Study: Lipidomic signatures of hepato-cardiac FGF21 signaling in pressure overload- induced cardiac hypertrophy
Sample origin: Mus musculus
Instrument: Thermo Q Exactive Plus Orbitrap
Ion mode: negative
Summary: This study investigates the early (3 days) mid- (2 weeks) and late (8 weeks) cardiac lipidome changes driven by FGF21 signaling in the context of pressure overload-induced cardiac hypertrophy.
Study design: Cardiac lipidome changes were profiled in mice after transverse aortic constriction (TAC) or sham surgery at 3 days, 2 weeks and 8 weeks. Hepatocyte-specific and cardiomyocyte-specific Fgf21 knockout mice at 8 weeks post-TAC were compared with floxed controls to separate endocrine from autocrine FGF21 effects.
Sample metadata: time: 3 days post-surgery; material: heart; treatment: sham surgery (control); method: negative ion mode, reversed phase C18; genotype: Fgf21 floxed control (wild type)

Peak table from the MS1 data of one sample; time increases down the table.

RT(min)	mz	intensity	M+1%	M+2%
14.25	873.6431	7.4e4	-	-
14.25	348.9935	6.7e4	-	-
14.25	677.0431	6.6e4	-	-
14.25	481.0299	6.5e4	-	-
14.25	449.0066	6.2e4	-	-
14.26	778.5881	2.8e5	-	-
14.26	784.6229	1.7e5	53	-
14.26	826.6342	1.5e5	-	-
14.26	341.0044	1.4e5	-	-
14.26	212.9973	1.0e5	-	-
14.26	356.9995	9.6e4	-	-
14.26	495.0286	7.5e4	-	-
14.26	208.9835	7.0e4	-	-
14.26	643.0407	7.0e4	-	-
14.26	377.0250	6.7e4	-	-
14.26	527.0349	6.5e4	-	-
14.27	180.9883	1.4e5	-	-
14.27	268.9857	1.2e5	-	-
14.27	222.9994	1.1e5	-	-
14.27	455.0140	1.0e5	-	-
14.27	204.9886	9.3e4	-	-
14.27	230.9883	8.0e4	-	-
14.27	367.0038	7.7e4	-	-
14.27	327.0078	7.2e4	-	-
14.27	240.9903	7.2e4	-	-
14.27	847.6633	6.8e4	-	-
14.27	661.0317	6.8e4	-	-
14.29	800.6185	2.3e5	59	-
14.29	873.6793	1.4e5	-	-
14.29	244.9852	7.0e4	-	-
14.30	718.6364	1.0e5	-	-
14.31	1057.7493	2.1e5	70	34
14.32	199.8502	2.4e5	-	-
14.32	335.0142	7.0e4	-	-
14.33	714.6089	6.5e4	-	-
14.34	682.5918	2.6e5	-	-
14.34	760.6079	1.2e5	60	-
14.34	804.6044	8.1e4	47	-
14.34	646.6083	7.2e4	-	-
14.35	857.6763	6.9e4	-	-
14.36	1084.7715	6.9e4	49	-
14.37	204.9395	2.8e5	-	-
14.37	984.7444	1.1e5	71	-
14.38	199.8502	2.9e5	-	-
14.39	339.7885	7.7e4	-	-
14.41	826.6349	2.1e5	58	-
14.42	322.7983	6.8e4	-	-
14.43	202.8564	2.8e5	-	-
14.43	198.9035	1.5e5	-	-
14.43	808.6148	1.2e5	-	-
14.44	226.9087	7.1e4	-	-
14.51	341.8850	1.1e5	-	-
14.51	820.6147	1.1e5	71	-
14.51	1037.7765	6.4e4	-	-
14.52	826.6240	1.6e5	74	-
14.53	601.0304	8.1e4	-	-
14.53	171.0188	7.0e4	-	-
14.54	748.6078	1.7e5	47	-
14.54	784.6237	1.7e5	61	-
14.54	758.6079	1.6e5	52	-
14.54	792.6027	1.2e5	-	-
14.54	295.0015	6.4e4	-	-
14.56	672.5882	2.7e5	-	-
14.56	634.6066	1.3e5	-	-
14.56	216.8455	1.0e5	-	-
14.56	814.6345	9.8e4	-	-
14.56	610.5613	6.6e4	-	-
14.57	637.5897	2.8e5	37	-
14.57	171.8842	2.7e5	-	-
14.57	153.8673	2.6e5	-	-
14.57	168.8351	2.6e5	-	-
14.57	161.9124	2.6e5	-	-
14.57	172.8291	2.5e5	-	-
14.57	301.9559	2.3e5	23	-
14.57	340.9409	2.3e5	-	-
14.57	197.8513	2.0e5	-	-
14.57	155.8644	2.0e5	-	-
14.57	341.8580	1.9e5	-	-
14.57	195.8543	1.8e5	-	-
14.57	342.8558	1.7e5	-	-
14.57	192.9279	1.7e5	-	-
14.57	167.8332	1.6e5	-	-
14.57	256.9064	1.6e5	-	-
14.57	1035.7651	1.6e5	86	-
14.57	220.8324	1.5e5	-	-
14.57	874.6912	1.4e5	61	-
14.57	172.8308	1.3e5	-	-
14.57	217.9004	1.3e5	-	-
14.57	244.9531	1.2e5	-	-
14.57	209.8221	1.1e5	-	-
14.57	185.9102	1.1e5	-	-
14.57	287.9039	1.0e5	-	-
14.57	189.8604	9.9e4	-	-
14.57	173.8813	9.8e4	-	-
14.57	307.9045	9.7e4	-	-
14.57	340.8601	9.4e4	-	-
14.57	194.8525	9.3e4	-	-
14.57	343.8534	9.0e4	-	-
14.57	218.8752	8.9e4	-	-
14.57	213.9103	7.7e4	-	-
